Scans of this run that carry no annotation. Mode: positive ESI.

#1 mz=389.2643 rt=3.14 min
104.9943 30
259.1371 31
260.1329 50
306.1339 23
315.2238 46
329.2419 999
372.2105 31
372.2971 25
372.3221 53

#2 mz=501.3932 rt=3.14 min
309.2096 155
323.2256 941
340.1969 24
341.2360 20
367.1761 30
381.1776 72
381.1999 20
381.2665 164
383.2403 129
383.2566 34
383.2835 23
441.1912 32
441.2121 36
441.2874 43
441.3305 36
443.2659 239
465.2575 34
501.3924 999

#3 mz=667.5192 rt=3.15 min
309.2095 181
323.2260 207
341.2343 5
383.2452 35
607.4967 179
649.5056 7
667.5167 999

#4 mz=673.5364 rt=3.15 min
329.2424 999
367.2819 192
389.2615 51
613.5000 38
673.5353 659

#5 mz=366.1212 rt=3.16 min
84.0792 89
88.1117 303
100.1181 65
181.0630 130
182.0472 175
182.0910 175
196.1480 136
197.1307 91
198.1168 91
201.0421 206
223.1041 145
225.1230 97
239.1310 250
279.0963 999
282.1724 109
325.2285 117
331.9569 412
349.2465 302

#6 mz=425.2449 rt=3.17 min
80.9484 201
197.0599 28
239.1451 47
307.2589 31
323.2271 251
324.2279 999
326.1684 82
342.2394 28
343.1918 129
365.2548 105
365.3015 77
367.2810 692
384.2236 118
384.2607 64
384.2931 49
390.3275 74
407.2589 66
407.3871 30

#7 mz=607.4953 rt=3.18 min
323.2267 999
341.2433 34
431.3831 48
607.4956 740

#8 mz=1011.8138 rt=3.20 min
309.2079 31
383.2487 20
635.4866 34
653.5040 25
667.5153 941
727.5353 104
1011.8091 999

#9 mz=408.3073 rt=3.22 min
57.0733 20
71.0873 30
81.0197 22
113.1335 32
149.0233 999
167.0339 147
221.1754 129
250.1783 140
261.1504 34
266.1732 47
279.1590 102
362.3048 35
367.2834 29
391.2854 590
408.3112 238

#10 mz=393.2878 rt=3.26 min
58.0768 28
71.0874 36
72.0912 33
113.1314 37
149.0227 999
150.0266 677
151.0296 419
167.0358 124
168.0376 127
169.0396 93
262.1559 60
272.9459 57
280.1600 45
281.1705 91
308.1704 35
348.3318 55
350.9781 37
393.2925 969

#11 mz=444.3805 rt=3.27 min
59.0621 324
88.1159 32
100.1156 87
242.2294 27
310.2129 38
315.1799 102
323.2274 122
324.2287 326
363.3598 24
381.3782 96
384.2459 25
391.3501 25
399.2592 100
409.3636 56
409.3879 17
427.3078 97
427.3701 26
444.3824 999

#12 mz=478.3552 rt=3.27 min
88.0768 126
88.1136 999
478.3560 179

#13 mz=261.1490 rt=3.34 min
54.9884 30
98.9757 999
99.9809 257
114.0651 43
140.0013 279
141.0013 95
141.0320 71
141.0429 48
158.9977 357
159.0358 252
159.9998 126
160.0354 316
201.0616 227
201.0930 85
220.0964 119
244.1056 31

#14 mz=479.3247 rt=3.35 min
59.0634 94
88.0765 153
88.1132 999
89.1166 259

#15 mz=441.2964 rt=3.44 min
59.0710 12
88.1157 79
100.1130 54
101.1068 8
154.9362 38
321.1997 27
321.2167 96
323.2296 41
323.2440 41
381.2775 15
383.3085 218
406.3759 70
441.2948 999

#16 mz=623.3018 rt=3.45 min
59.0622 86
519.1871 9
563.2006 68
563.2230 88
623.3011 999

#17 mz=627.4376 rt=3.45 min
59.0651 61
100.1180 11
237.1178 34
413.2665 22
523.2940 113
567.2574 26
567.3481 52
567.3868 39
610.3828 27
627.4394 999

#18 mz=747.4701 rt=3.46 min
163.1130 58
177.0922 75
178.0902 38
276.1003 82
294.1104 59
382.1430 64
400.1501 33
438.2002 202
506.1924 451
544.2306 48
562.2500 459
600.3221 41
618.3184 999
674.3782 426
685.4548 29
730.4259 34
730.4427 133
747.4720 557

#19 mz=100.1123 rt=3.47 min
53.0425 39
55.0575 999
83.0873 798
100.1143 746

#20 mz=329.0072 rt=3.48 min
80.9770 94
98.9851 999
165.0384 81
174.9936 393
176.9905 250
183.0773 113
242.1499 130
250.9907 265
252.9859 100
252.9990 623
270.1231 34
270.1419 138
312.1457 111

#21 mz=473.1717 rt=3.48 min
59.0620 180
301.1404 69
413.2638 999
414.2715 162

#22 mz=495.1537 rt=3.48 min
102.1295 41
370.9239 39
413.2631 999
418.3716 41
478.4102 44

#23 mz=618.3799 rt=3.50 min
88.0771 15
88.1131 209
119.0835 13
133.0676 6
307.1265 7
397.1991 15
413.2717 10
531.2755 65
558.1528 9
558.3233 5
559.1573 10
559.1838 9
573.3087 16
577.1892 5
616.3730 7
618.3731 999

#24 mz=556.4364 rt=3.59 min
89.0607 17
119.0859 12
133.0643 18
133.0856 31
177.0911 241
221.1396 8
283.1757 8
327.2059 11
371.2260 207
387.3075 8
405.2115 24
413.2624 9
436.2299 8
496.1791 7
521.4176 12
539.2803 47
539.4164 40
556.4356 999

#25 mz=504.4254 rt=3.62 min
59.0617 55
88.0759 48
88.1113 124
114.0940 68
133.0612 61
165.0916 72
205.1240 82
324.2370 85
327.2974 78
353.2142 89
391.2863 127
421.2574 112
428.3649 999
444.2625 54
446.3754 556
469.3468 177
469.3827 62
504.4285 541

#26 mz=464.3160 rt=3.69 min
74.0983 392
88.1114 34
165.0910 25
181.0250 103
423.3251 146
429.0681 34
429.3619 29
447.1103 53
447.1693 23
447.1991 23
447.2877 999
447.3782 23
464.3144 226

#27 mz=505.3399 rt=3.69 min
59.0616 213
59.0817 28
115.0849 51
133.0645 105
149.0205 18
165.0883 19
188.1415 20
243.1526 45
422.1860 105
447.3698 177
487.4163 88
488.2770 16
488.3004 64
505.3349 999

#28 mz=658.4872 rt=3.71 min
89.0554 6
100.1125 24
133.0681 12
133.0804 14
177.0906 258
459.2543 20
459.2755 22
473.2574 32
559.2988 10
597.3856 26
598.4094 20
598.4323 31
598.4417 36
658.4885 999

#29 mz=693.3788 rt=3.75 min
59.0623 32
303.1644 26
413.2775 41
573.2594 61
589.2556 25
594.4438 25
606.4463 12
608.4274 50
633.0572 13
633.1707 123
633.1975 26
633.2134 38
633.2774 38
633.2924 13
633.4301 64
634.4180 38
676.1663 53
693.3742 999

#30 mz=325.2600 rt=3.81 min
84.0808 101
88.1135 999
100.1154 101
127.0846 141
180.1747 141
181.0600 111
208.1671 223
208.1818 129
223.1061 202
224.1041 202
238.1563 241
242.1476 185
242.1828 129
264.9827 67
266.1465 121
266.2004 67
308.2486 155
308.2672 102

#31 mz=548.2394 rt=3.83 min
117.0362 60
133.0146 36
159.0822 92
175.0604 105
175.0775 54
191.0547 55
217.1248 999
249.0742 35
266.9987 75
291.1434 334
355.0706 175
365.1641 41
489.2604 37
513.4255 33
531.2101 263
531.2731 116
531.4359 62
548.2347 612

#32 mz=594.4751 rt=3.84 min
100.1120 124
179.1474 28
261.2202 22
263.2366 39
279.2310 413
405.3683 78
445.3586 51
477.3917 209
487.0595 34
499.4463 30
513.4678 40
523.4579 48
531.4656 27
541.4617 98
559.4691 444
577.3787 82
577.4818 360
594.4738 999

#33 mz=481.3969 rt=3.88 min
88.0777 61
88.1133 605
89.1171 235
90.1200 57
257.0078 110
277.0859 38
327.2911 103
330.2742 72
394.2439 82
413.2617 234
421.2375 47
423.3026 102
428.3558 103
446.3748 319
463.3698 110
463.4144 46
464.3596 49
481.3933 999

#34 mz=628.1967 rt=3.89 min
73.0492 24
207.0317 76
223.0636 230
241.0750 35
266.9993 199
281.0517 191
297.0840 73
341.0196 178
355.0704 906
371.1018 999
389.1106 21
429.0895 134
445.1234 270
593.1566 75
611.1660 68
611.3182 21
628.1946 707

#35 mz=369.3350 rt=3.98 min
59.0628 77
85.0683 248
95.0842 45
100.1146 46
151.1432 56
155.0878 93
197.1274 108
214.1609 45
239.1210 24
267.1646 25
270.1402 76
309.2054 27
310.1877 324
324.3236 479
339.3310 155
351.2086 115
352.3231 115
369.3313 999

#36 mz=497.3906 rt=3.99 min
59.0624 246
59.0698 32
88.1126 102
177.1145 89
184.0809 205
284.1839 57
410.2747 34
415.2696 410
420.3604 69
441.2296 106
453.2606 214
462.3571 108
462.3848 144
479.3849 110
480.4238 110
497.3938 999

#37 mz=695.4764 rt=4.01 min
59.0629 24
219.1736 430
242.1206 24
413.2719 34
489.1826 61
579.5264 28
580.5403 999
622.3776 25
635.3550 35
678.4437 84
678.4661 53
695.4814 386

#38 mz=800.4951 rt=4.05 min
59.0630 50
149.0230 62
150.0260 19
167.0321 16
184.0723 21
261.1397 8
262.1495 10
279.1552 14
280.1632 16
391.2846 100
392.2866 173
393.2935 113
408.3175 8
409.3259 20
410.3307 17
414.2674 9
782.5608 38
800.4984 999

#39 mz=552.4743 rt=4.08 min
74.0977 128
88.1131 78
100.1138 33
104.1107 21
371.1009 22
403.3561 31
419.3498 21
453.3542 22
479.3728 125
481.4415 31
489.4336 26
492.2469 26
499.4471 214
507.4497 29
517.4589 426
535.3538 36
535.4680 205
552.4800 999

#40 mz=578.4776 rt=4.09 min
100.1123 69
153.0538 34
165.0901 24
251.1642 22
265.1794 27
279.1966 35
293.2114 37
307.2249 49
321.2435 36
335.2607 29
391.3196 50
419.3523 225
461.3620 132
479.3727 931
525.4694 42
543.4758 153
561.4871 364
578.4795 999

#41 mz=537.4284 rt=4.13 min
59.0630 173
88.1126 5
337.2033 10
433.2918 10
435.3049 6
450.2600 8
477.2543 5
477.3066 10
477.3338 25
479.2482 6
479.3694 15
537.4252 999

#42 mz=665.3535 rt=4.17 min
100.1139 41
119.0858 137
133.0631 143
235.1462 58
237.1555 40
237.1693 126
307.1139 100
411.1695 25
411.1951 25
413.1982 66
429.1948 101
441.1798 51
441.2036 34
531.2559 38
545.2582 76
566.4166 68
603.4206 100
665.3528 999

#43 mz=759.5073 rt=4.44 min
161.0997 11
177.1252 64
184.0722 160
185.0760 25
203.1392 16
219.1737 553
655.3732 22
686.4214 15
696.5206 16
729.4701 12
741.4992 12
741.5312 21
742.4717 103
759.4989 999

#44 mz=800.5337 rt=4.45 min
149.0229 28
184.0726 190
185.0759 33
391.2836 74
392.2887 100
393.2890 56
720.5341 20
782.5615 999

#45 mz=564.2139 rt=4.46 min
117.0389 106
133.0152 103
159.0838 454
175.0595 318
184.0794 32
207.0316 97
233.1006 573
266.9999 171
307.1219 275
341.0094 58
355.0687 488
371.1023 732
429.0819 51
546.3657 33
547.1776 71
547.2023 24
547.3138 33
564.2140 999

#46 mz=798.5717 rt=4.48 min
149.0227 111
167.0332 35
184.0728 213
261.1483 17
279.1583 44
391.2838 482
408.3110 16
780.5527 798
798.5606 999

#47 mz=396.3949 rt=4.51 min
59.0629 923
59.0854 18
69.0710 20
88.1073 26
100.1116 36
193.1986 22
313.1852 71
338.3421 88
351.3461 30
379.3096 62
379.3574 203
396.3957 999

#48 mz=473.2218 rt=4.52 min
147.0197 127
147.1167 44
165.0304 51
210.9916 34
229.0019 47
305.0337 56
361.0965 124
417.1592 999
473.2216 484

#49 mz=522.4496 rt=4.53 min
88.1112 278
100.1146 87
104.1059 79
132.1390 850
184.0729 68
341.0162 68
350.3718 126
421.2508 104
435.2718 84
435.3264 105
487.3336 186
487.3730 472
487.3878 74
487.4096 89
505.1949 159
505.3139 136
505.4360 91
522.4503 999

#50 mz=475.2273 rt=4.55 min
147.0208 74
147.1179 26
148.0255 31
149.0264 30
165.0302 31
215.1440 20
223.0527 21
231.0094 20
279.1170 35
305.0349 27
335.1772 60
361.0946 51
362.0982 31
363.0983 66
417.1593 137
418.1620 284
419.1641 999
475.2269 699

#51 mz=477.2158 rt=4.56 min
147.1171 23
159.0800 37
193.0420 29
205.0411 27
213.1640 43
215.1428 129
223.0513 201
241.0632 21
243.1747 50
271.2060 213
279.1150 337
297.1260 24
305.0342 203
335.1779 657
361.0975 462
417.1596 999
477.2153 73

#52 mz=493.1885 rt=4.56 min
102.1275 136
103.1315 41
141.0690 20
147.1159 29
159.0795 38
223.0513 221
241.0641 38
279.1116 21
279.1226 29
287.0225 40
305.0355 51
335.1754 60
364.1751 33
381.0696 32
437.1299 40
476.3054 39
476.3250 25
493.1904 999

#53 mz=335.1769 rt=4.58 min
57.0723 40
121.1030 21
149.0213 116
205.0418 27
213.1263 17
213.1544 22
213.1646 27
215.1457 56
223.0486 39
228.1463 29
243.1750 117
256.9644 24
271.2064 153
277.1338 73
279.1113 79
279.1278 29
307.1798 27
335.1798 999

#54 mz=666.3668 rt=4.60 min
335.1768 23
433.1554 25
453.1238 31
509.1862 112
565.2486 83
621.3107 999
666.3676 969

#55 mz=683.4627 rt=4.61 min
279.1137 22
336.1799 34
337.1873 28
454.1250 43
455.1323 45
500.4442 65
509.1851 43
510.1904 130
511.1921 188
566.2469 73
567.2534 198
621.3123 45
622.3158 168
623.3171 999
624.4385 106

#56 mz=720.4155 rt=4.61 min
83.0872 14
100.1135 170
509.1867 11
565.2465 10
621.3105 165
718.1141 9
720.4138 999

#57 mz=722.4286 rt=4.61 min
60.0832 6
100.1134 31
101.1122 22
102.1289 257
509.1831 12
565.2485 13
621.3103 201
622.3192 8
623.3135 29
722.4249 999

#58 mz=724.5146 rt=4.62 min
100.1141 40
102.1288 628
103.1317 189
184.0743 142
511.1919 30
567.2476 41
621.2999 36
622.3109 81
623.3196 328
625.3170 30
625.3991 48
667.2060 72
683.2289 999
722.1238 30

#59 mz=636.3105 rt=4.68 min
119.0845 21
184.0770 111
335.1867 36
509.1848 364
565.2391 101
619.3060 162
621.2764 73
621.3072 999
621.3431 73
636.3176 25

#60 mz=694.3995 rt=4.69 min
74.0984 109
184.0734 12
509.1847 6
565.2487 8
579.5325 136
621.3105 61
694.3979 999

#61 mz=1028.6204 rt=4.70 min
391.2845 21
509.1857 50
565.2458 93
621.3094 999
638.3360 363
1028.6123 111

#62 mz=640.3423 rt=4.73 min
223.0524 24
224.0554 20
279.1149 21
280.1186 25
336.1808 34
337.1834 26
454.1260 41
455.1294 49
509.1824 21
510.1891 121
511.1920 218
566.2518 60
567.2546 223
622.3137 48
623.3160 999
640.3430 186

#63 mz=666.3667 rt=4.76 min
335.1775 21
433.1523 23
453.1230 26
509.1859 102
565.2482 86
621.3112 933
666.3696 999

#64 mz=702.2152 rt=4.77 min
184.0733 262
207.0339 32
223.0628 111
266.9980 79
281.0517 128
297.0817 72
315.0872 18
341.0190 228
355.0705 465
371.1027 454
429.0898 362
445.1195 336
503.1059 16
519.1470 27
643.2955 109
644.2975 406
667.1765 131
702.2133 999

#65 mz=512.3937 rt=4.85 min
125.0609 228
133.0835 136
327.2028 421
335.3325 108
373.3459 108
375.3222 435
381.3336 114
389.3390 201
391.3589 262
407.3534 667
409.3339 78
417.3396 286
419.3492 219
421.3655 222
435.3470 999
449.3621 357
495.3635 351
495.3888 138

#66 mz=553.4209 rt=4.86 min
59.0630 115
163.1284 22
466.2791 76
493.2588 19
500.4427 9
518.4731 29
535.5185 29
536.4563 10
553.4187 999

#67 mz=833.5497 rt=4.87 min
163.1099 17
219.1755 195
324.1184 22
352.1837 14
380.1826 57
414.2647 19
486.2202 30
542.2851 105
573.4855 24
598.3449 110
648.3279 23
704.3878 41
704.4152 28
760.4471 192
770.4990 17
798.5896 15
816.5130 489
833.5417 999

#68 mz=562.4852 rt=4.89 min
55.0558 8
83.0902 23
88.1130 26
100.1133 256
172.1436 6
445.3633 16
463.3866 26
480.3852 7
502.3278 7
527.4700 14
544.4836 25
545.3369 7
545.4358 14
562.4830 999

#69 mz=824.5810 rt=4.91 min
184.0727 106
680.4587 14
739.4204 8
739.5302 59
751.3011 7
806.5678 335
807.3522 10
807.3782 9
824.5751 999

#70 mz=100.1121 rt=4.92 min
53.0406 37
55.0577 999
83.0878 791
100.1148 771

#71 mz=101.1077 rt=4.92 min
53.0495 15
54.0462 6
55.0576 104
56.0622 214
59.0636 287
60.0486 20
83.0488 8
83.0890 12
84.0898 215
101.1095 999

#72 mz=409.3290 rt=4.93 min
57.0734 65
71.0865 79
149.0229 909
150.0272 529
165.0928 93
167.0336 155
168.0372 65
179.1028 47
262.1508 58
265.1764 56
265.1907 39
279.1623 69
279.1873 65
280.1605 120
349.1898 51
391.3167 41
392.2877 999
409.3317 393

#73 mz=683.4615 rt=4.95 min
59.0636 62
280.1158 10
336.1776 11
468.3727 26
493.3779 20
494.3951 97
510.1724 27
510.1972 54
511.1856 31
567.2458 72
610.2864 22
621.3006 30
622.3198 111
623.3204 441
623.4281 23
623.4573 45
683.4604 999

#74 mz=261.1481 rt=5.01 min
83.0011 110
98.9747 999
99.9745 60
99.9823 459
101.0045 30
140.0026 581
141.0066 233
141.0372 107
158.9937 114
159.9959 153
160.0378 38
200.0640 85
201.0572 107
201.0677 150
201.0964 257
244.1326 94

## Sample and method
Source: Homo sapiens
Study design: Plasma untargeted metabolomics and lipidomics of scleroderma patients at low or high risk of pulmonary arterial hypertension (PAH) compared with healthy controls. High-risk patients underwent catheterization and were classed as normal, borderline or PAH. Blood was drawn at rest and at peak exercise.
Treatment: peak exercise
Clinical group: scleroderma, low risk of PAH
Method: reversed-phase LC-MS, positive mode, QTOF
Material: plasma
Dataset: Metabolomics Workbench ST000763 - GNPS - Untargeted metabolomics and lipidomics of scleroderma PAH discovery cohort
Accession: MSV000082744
